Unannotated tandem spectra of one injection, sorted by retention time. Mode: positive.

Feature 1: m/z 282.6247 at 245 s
274.1112,168 263.1997,159 261.9111,173 246.9837,351 234.9994,159
229.0704,125 228.9818,577 217.9482,115 215.9128,115 214.9717,159
210.9691,356 203.0606,120 192.9600,120 190.9587,303 190.9238,130
172.9534,505 168.0049,163 165.0225,115 154.9417,1000 147.9272,178
140.9303,144 136.9307,668 131.9886,115 119.9269,120 118.9197,457
117.0736,178 112.9852,111 95.0927,163

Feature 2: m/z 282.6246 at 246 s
267.0965,297 252.1114,257 238.2200,188 237.1315,188 236.9641,178
228.9793,535 210.9741,218 207.0285,218 206.9242,346 206.0034,119
202.9078,178 195.1224,168 194.9469,238 192.9588,277 190.9619,248
172.9486,307 161.1301,356 157.9375,168 154.9418,822 144.9601,248
136.9332,1000 131.0188,188 122.9153,238 118.9216,327 105.0351,287

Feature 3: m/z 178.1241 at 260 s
178.1236,1000 175.0651,115 153.9389,68 143.1406,61 143.1027,88
143.0314,64 140.9514,84 131.0863,68 130.0777,108 119.0539,213
98.9759,57

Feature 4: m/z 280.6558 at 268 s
279.1128,172 262.2061,120 255.0486,86 251.1113,129 243.0535,153
241.0975,220 240.0978,536 237.9593,120 235.8841,100 228.9801,96
206.2546,129 184.0725,1000 181.0256,105 180.9570,306 180.0548,115
172.9514,148 166.0647,96 162.9484,206 154.9250,167 149.0131,158
136.9286,120 132.0869,81 131.0028,211 125.0008,115 118.9168,100
112.9903,206 100.9888,153 86.0978,100

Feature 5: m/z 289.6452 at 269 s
283.0983,134 281.1539,142 278.1139,103 264.9611,123 258.1099,115
257.0210,162 256.0078,269 241.1087,261 240.0975,1000 240.0679,123
239.1121,162 237.9857,111 204.0192,130 197.0861,103 197.0184,111
187.0387,111 185.0804,95 184.0746,186 181.0564,119 181.0251,95
179.0190,130 153.0217,103 147.9889,107 140.9853,119 134.9796,119
109.1031,99 86.0975,209 85.0988,111

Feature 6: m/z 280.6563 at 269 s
259.0447,160 240.0999,1000 237.8947,194 229.9842,139 224.0470,194
221.1295,208 216.9819,194 210.8964,153 208.8811,146 206.1267,194
204.0328,229 192.9097,160 190.9690,153 185.0438,222 184.9510,236
184.0705,972 181.0288,319 154.9457,410 138.1000,132 136.1184,188
128.9877,160 123.0770,194 118.9209,160 112.9905,326 109.1039,153
104.1050,194 86.0964,229 83.0830,188

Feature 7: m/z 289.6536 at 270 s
274.0119,204 272.9639,98 271.2331,132 269.1045,149 269.0625,111
254.0185,128 241.1026,221 240.9535,115 240.0980,1000 239.0578,102
214.9401,119 188.9829,102 185.0270,89 184.0720,319 181.0276,208
180.0173,157 156.0941,106 154.9352,128 153.1288,128 146.9985,102
145.8824,106 145.8617,136 145.0092,94 139.0277,115 127.0901,145
110.1042,123 100.9707,119 81.0716,140

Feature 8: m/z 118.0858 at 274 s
118.0860,1000 97.9487,46

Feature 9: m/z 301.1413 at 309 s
301.1431,1000 299.2411,57 299.1213,92 294.9650,65 285.1588,61
264.1479,84 253.9164,95 240.9945,80 236.0785,92 235.9033,76
220.8666,61 204.0939,88 201.0841,92 124.9996,111 99.0742,69
88.0472,69

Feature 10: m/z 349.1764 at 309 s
349.1798,1000 346.9458,79 333.1928,59 329.0685,69 325.1124,40
302.9527,116 268.8961,49 250.8809,49 249.9132,69 248.0775,59
241.9875,69 235.0948,168 232.9619,79 231.1329,99 220.9249,79
220.8756,79 192.9892,46 178.9778,73 163.1127,59 138.9651,69
137.0473,86 132.9640,53 124.9966,76

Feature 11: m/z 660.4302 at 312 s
660.4250,123 642.3604,96 597.3978,99 496.3612,259 495.3547,1000
487.2761,102 467.3487,166 452.2712,123 450.3377,117 428.7620,81
383.2800,126 361.8904,84 279.1704,111 268.2277,247 240.2290,126
240.1338,193 228.1376,111 222.1268,84 215.1377,99 214.1348,78
211.2035,130 201.0932,78 200.1420,334 184.0641,114 168.0652,78
87.0570,81 86.0974,370 81.0730,108

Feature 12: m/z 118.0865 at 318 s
118.0868,1000 94.9424,36

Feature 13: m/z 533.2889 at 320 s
533.2896,1000 530.3331,81 524.3763,170 515.3353,79 507.2857,96
486.0251,61 475.2422,74 475.2006,59 430.8690,79 411.0333,69
391.3202,142 376.9523,61 371.0334,61 370.8820,54 367.8755,88
357.2940,69 341.2946,74 274.8350,64 273.2573,57 242.0711,59
205.2001,52 195.0014,93 184.0595,69 177.1142,61 176.9906,74
167.0414,93 133.0844,79 123.1191,64

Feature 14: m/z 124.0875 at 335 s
124.0882,1000 116.9725,143 113.9688,232 95.9274,220 80.0509,161

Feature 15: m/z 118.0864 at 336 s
118.0857,1000 76.9367,87

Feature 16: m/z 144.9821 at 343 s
140.9500,63 129.0655,103 127.9687,83 125.9655,113 122.0818,70
121.9668,1000 113.9555,46 104.0497,63

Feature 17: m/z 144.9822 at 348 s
144.9817,377 134.9663,28 129.9663,33 121.9656,1000 121.9406,36
118.0469,54 117.9787,44 117.9598,46 115.0541,77 104.0688,46
103.9538,46

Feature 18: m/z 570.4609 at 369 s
570.4583,1000 556.3259,53 554.4300,69 553.4246,149 547.0079,65
541.0392,67 537.9572,76 537.5058,65 536.9966,89 535.3382,62
530.1021,73 506.6962,53 485.9641,69 477.1131,60 461.7501,73
458.7728,67 388.0985,80 372.2230,94 371.2254,325 310.9058,53
253.9770,67 230.8138,53 221.1337,78 177.1120,96 152.0546,53
134.0865,111 133.0853,310 89.0587,56

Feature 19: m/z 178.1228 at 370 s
178.1244,1000 160.9663,75 153.9361,45 138.9922,113 137.9170,78
119.0507,227 91.0558,60

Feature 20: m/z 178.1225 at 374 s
178.1240,1000 164.9671,37 162.0820,60 155.9799,31 137.9171,50
136.0833,27 135.9198,25 135.0082,39 119.0480,91 104.0522,73
96.8958,37 74.9318,56

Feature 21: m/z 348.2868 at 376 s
348.2902,1000 346.1601,77 333.2936,67 322.9321,49 307.9424,67
293.8800,67 291.1217,60 289.0540,63 281.9351,84 278.8576,91
268.9075,81 249.0782,63 232.0106,84 223.9908,49 217.1044,74
193.9254,98 192.9167,95 190.8712,84 184.8856,137 174.9402,98
172.9567,53 164.0942,56 162.9096,46 151.0961,147 133.0846,98
130.9891,105 113.0346,95 89.0534,74

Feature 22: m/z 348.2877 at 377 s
348.2922,1000 333.3037,72 325.8607,91 302.1667,65 301.0545,103
300.9702,91 291.1198,110 267.0943,99 264.8914,57 242.7631,53
231.1378,84 227.1980,84 221.1561,114 153.0873,68 151.0952,156
151.0649,76 146.9979,91 136.1564,53 136.0633,99

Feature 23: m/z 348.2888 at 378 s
348.2850,1000 317.9989,53 287.9645,110 275.9692,92 263.2511,110
259.9433,127 190.0445,158 175.0322,83 168.0562,118 151.0927,237
150.8553,123 137.0625,136 136.0605,75 80.9465,114

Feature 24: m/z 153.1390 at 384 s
153.1381,1000 142.9719,68 116.9754,121 115.0603,110 102.9491,102

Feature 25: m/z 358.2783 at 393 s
358.2753,1000 356.2439,46 341.2483,97 339.1727,63 328.9249,58
316.9728,51 312.9827,65 312.2852,85 311.9594,75 309.2095,48
306.9305,43 301.9464,46 296.1980,58 272.1099,63 269.2318,41
268.8658,51 254.2827,80 248.9781,97 231.2039,53 231.1151,43
226.9147,51 199.0245,114 190.9604,56 179.1798,72 178.9717,41
149.0772,97 111.0780,39 80.9463,75

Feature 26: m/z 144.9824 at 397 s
144.9824,834 138.9929,106 128.0483,80 121.9667,1000 120.9810,95
118.9445,171 117.9608,236 115.9985,156 107.9311,55 105.9480,121

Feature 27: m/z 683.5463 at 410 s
681.4761,29 680.4697,43 670.7141,28 662.3958,35 654.9815,32
594.6807,39 515.4001,34 472.2641,37 469.9718,29 400.0667,49
376.8617,37 357.1949,29 355.2414,29 355.1870,33 354.2719,300
353.2659,1000 353.0764,33 352.2287,64 351.2374,126 350.7675,43
313.0155,29 294.9110,28 289.0424,26 245.1025,30 219.0642,26
173.0885,47 167.0549,42 124.9928,32

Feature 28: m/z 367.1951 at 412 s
367.1962,1000 365.1396,114 329.2434,108 298.1399,43 291.1205,43
287.0969,34 281.1872,29 249.0878,46 247.1606,31 244.0943,28
233.0483,37 231.0358,31 217.0497,43 209.0868,102 209.0479,37
208.1298,31 201.1658,136 199.1494,28 193.0786,45 191.0701,35
191.0393,32 181.0514,29 169.0447,46 163.0418,34 160.1191,34
151.1441,40 136.0562,51 120.0933,42

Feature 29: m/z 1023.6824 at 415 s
976.9188,22 805.3369,20 762.7341,21 697.4440,25 696.4295,42
695.4370,122 693.3187,32 588.9304,33 521.5167,49 520.5085,100
386.2149,21 385.2056,34 369.2068,36 368.1971,326 367.1941,1000

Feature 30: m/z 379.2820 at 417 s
379.2796,1000 377.1470,36 376.7690,96 361.2989,72 361.1942,84
357.1860,51 344.9315,123 343.1906,157 340.9953,48 340.2265,72
338.7670,114 323.1914,72 322.0069,66 315.8733,51 291.0677,51
290.7526,69 285.8035,51 258.8177,60 228.1544,111 227.2062,99
221.8222,42 200.1875,96 192.8637,57 184.0379,63 166.9949,36
162.1127,63 129.0724,54 90.9751,81

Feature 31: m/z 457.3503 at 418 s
457.3509,1000 455.2886,41 455.2156,108 443.0825,61 436.3202,39
415.0533,34 412.0602,49 369.9265,36 362.7477,46 358.2298,36
357.2184,31 355.1913,44 326.1245,51 292.9144,34 279.9011,52
278.0688,43 275.0384,34 273.2554,38 267.2178,49 248.0911,46
239.1441,41 223.1106,36 195.0881,26 195.0016,56 182.9785,62
161.1270,51 132.0963,51 131.8775,23

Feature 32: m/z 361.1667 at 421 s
361.1650,1000 359.1664,422 273.1170,147 265.0679,316 263.0544,173
229.0330,362 225.0400,171 223.0280,205 211.0295,283 211.0014,180
209.0850,237 209.0104,138 205.0218,182 203.0173,191 201.0063,182
198.0197,131 189.0042,419 186.9919,168 185.0125,233 177.0185,134
171.0306,138 169.0160,129 167.0004,350 165.0030,161 157.0143,157
154.9985,334 140.9843,353 130.9977,180

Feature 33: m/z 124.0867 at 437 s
124.0871,1000 124.0389,59 123.0852,66 123.0543,425

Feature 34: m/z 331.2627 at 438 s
329.2241,623 311.7902,279 273.2957,426 251.1971,508 249.1775,344
235.1735,820 231.2150,361 227.8987,410 215.1343,459 211.1476,311
189.1616,820 177.1324,607 171.1162,344 149.0922,393 147.1133,344
145.0967,590 135.1147,328 133.1042,443 131.0908,311 125.0570,311
124.0879,1000 121.0984,558 116.9705,410 111.0787,393 109.1071,508
105.0728,459 95.0877,410 81.0744,656

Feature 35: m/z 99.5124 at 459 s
97.0106,1000 88.0040,836 87.0059,478

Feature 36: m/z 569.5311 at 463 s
569.5314,1000 567.1992,12 519.4853,16 489.0348,18 473.0102,16
400.9749,14 371.7408,12 351.2289,14 331.3018,23 318.2437,12
317.2469,17 302.1649,15 301.2120,28 299.9743,15 293.9535,18
265.0573,11 265.0309,14 239.2392,19 229.1262,12 188.1048,15
178.0061,12 168.0375,13 167.0935,12 147.0810,13 117.0692,14
117.0356,13 97.0146,13 78.0060,17

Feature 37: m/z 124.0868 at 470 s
124.0875,1000 116.9719,70

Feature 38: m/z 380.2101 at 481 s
378.2406,180 359.1805,104 358.1999,300 357.1943,1000 355.1953,113
341.1929,224 340.1930,218 339.2182,118 339.1816,429 339.0118,96
247.1003,107 227.0590,102 214.0502,100 213.0453,96 203.0211,116
200.0672,93 199.0265,178 198.9981,276 191.0061,147 189.0012,213
187.0082,100 185.0108,322 184.9867,109 176.9883,91 174.9886,184
167.0363,102 158.9962,122 155.0165,96

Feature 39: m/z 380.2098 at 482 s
378.2386,118 378.1570,99 359.1877,292 358.2006,130 357.1926,1000
341.1751,295 340.2201,115 339.1840,727 297.1338,152 239.0513,96
225.0939,161 213.0537,96 209.0938,109 209.0548,118 205.0127,118
203.0216,189 197.0842,258 191.0010,186 189.0079,419 187.0052,137
185.0134,236 183.0491,140 181.0512,146 176.9944,106 174.9921,214
169.0119,93 145.0004,202 142.9987,165

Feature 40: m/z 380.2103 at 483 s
380.2062,97 360.1934,72 359.1964,142 358.2064,107 357.1942,1000
356.8152,95 343.3659,62 342.0937,70 340.1801,80 339.2196,62
339.1779,332 337.9261,82 337.1624,66 228.1177,82 218.0324,103
202.9966,62 199.0230,68 189.0015,134 186.9985,97 184.9888,113
183.2040,72 176.9874,62 174.9897,146 171.0131,93 168.9272,62
167.0303,74 155.0094,62 141.9883,66

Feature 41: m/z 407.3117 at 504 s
407.3113,1000 405.2614,88 405.1758,123 399.2305,90 387.1911,56
381.2174,111 365.1992,98 362.1890,54 349.1800,63 345.1950,83
332.7000,52 331.3122,56 312.7184,61 278.8911,63 267.1124,56
245.9883,61 235.0669,61 209.0965,56 157.1382,63 152.9966,54
148.9734,50 133.9740,50 130.1596,54 120.0804,50 107.9657,73
106.0244,54 95.0863,63 83.0116,56

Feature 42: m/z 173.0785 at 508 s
173.0795,1000 92.9729,159

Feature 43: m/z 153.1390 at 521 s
153.1397,1000 112.1096,103

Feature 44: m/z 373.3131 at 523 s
368.7917,971 355.3024,314 354.9918,457 351.9225,543 350.8757,828
334.8925,571 327.9315,800 313.2923,628 312.2795,800 309.9510,600
291.0731,743 290.7755,514 287.2287,400 286.0169,686 213.0370,971
162.9200,657 146.9090,543 108.1393,1000 99.0658,714

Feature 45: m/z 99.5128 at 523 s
99.5118,1000 97.0114,800 88.0045,324

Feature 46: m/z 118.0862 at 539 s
118.0877,1000 102.9456,53 94.9412,60 76.9330,70 75.9365,81

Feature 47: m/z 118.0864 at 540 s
118.0856,1000 76.9307,113

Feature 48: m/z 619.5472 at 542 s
619.5447,1000 617.5919,99 617.4623,88 617.4014,152 617.1868,85
559.5114,58 534.2260,99 528.1736,58 515.3943,73 477.9954,64
395.9678,67 395.1103,61 393.9776,67 365.2051,70 354.3059,108
353.1945,61 342.7648,64 334.9308,88 333.9499,67 265.0763,58
251.1339,58 243.9478,114 210.0883,58 209.0472,73 197.0449,105
190.8971,73 142.0347,105 123.0413,96

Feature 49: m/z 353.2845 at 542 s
353.2814,1000 351.2460,40 351.2146,114 351.1524,35 350.0182,23
347.0250,30 333.3594,29 332.3053,25 331.7728,30 331.3029,92
314.8345,35 313.2930,85 313.1496,46 302.8752,32 295.8835,38
286.0267,40 281.1767,38 254.2366,29 251.0995,58 249.0618,32
242.8548,29 230.1406,27 198.8824,46 198.1066,32 186.1640,53
149.1004,36 131.0862,39 95.0171,46

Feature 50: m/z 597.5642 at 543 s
597.5629,1000 595.9269,51 594.6815,32 594.3033,43 585.4338,32
579.5455,41 556.2914,31 527.6013,35 490.3450,68 442.1820,49
413.7840,53 358.2705,74 349.3083,31 345.2781,84 311.9593,38
304.1128,43 301.1410,38 293.1817,56 291.1522,31 261.1952,34
215.0300,43 177.1140,76 131.0882,60 129.0732,38 119.0903,41
107.0485,35 83.0860,44 82.0726,31

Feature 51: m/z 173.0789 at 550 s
173.0771,1000 151.9378,91 147.0954,103 117.0663,110

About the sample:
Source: Mus musculus
Mass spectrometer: maXis
Run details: health: autism spectrum disorder model
Dataset: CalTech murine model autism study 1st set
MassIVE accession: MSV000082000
